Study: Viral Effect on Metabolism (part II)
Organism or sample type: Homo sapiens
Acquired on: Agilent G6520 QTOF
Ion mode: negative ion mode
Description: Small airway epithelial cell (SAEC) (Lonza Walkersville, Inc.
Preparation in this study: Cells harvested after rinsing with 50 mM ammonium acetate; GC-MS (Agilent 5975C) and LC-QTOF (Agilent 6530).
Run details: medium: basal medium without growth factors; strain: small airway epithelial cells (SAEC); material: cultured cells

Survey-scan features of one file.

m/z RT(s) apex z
434.297 937 1.1e4 -
147.031 937 3.7e3 -
117.019 938 2.9e3 -
445.287 938 2.7e3 -
390.254 939 8.7e3 -
188.983 944 1.5e4 1
258.923 944 2.9e3 -
194.941 944 2.8e3 -
96.970 950 2.8e3 -
265.044 951 4.4e4 -
264.042 951 2.8e3 -
120.036 955 2.7e3 -
118.944 956 3.7e3 -
171.067 956 3.7e3 -
171.070 957 3.8e3 -
253.069 964 3.3e3 -
194.942 965 2.9e3 -
123.035 978 5.8e3 -
187.001 979 9.3e3 -
353.027 980 6.5e3 1
165.020 981 9.3e5 1
121.030 981 7.6e5 1
77.041 981 4.8e4 1
202.976 982 4.5e3 -
249.016 982 3.2e3 -
450.311 988 3.4e3 -
249.022 990 3.5e3 -
186.996 992 3.0e3 -
463.292 1003 3.4e3 -
181.011 1011 2.7e3 -
271.031 1014 2.8e3 -
449.291 1015 7.0e3 -
423.276 1017 3.1e3 -
291.215 1030 2.9e3 -
194.907 1032 3.6e3 -
116.930 1033 3.2e3 -
463.299 1035 3.6e3 -
249.022 1044 3.4e3 -
463.294 1052 3.7e3 1
249.026 1058 3.5e3 -
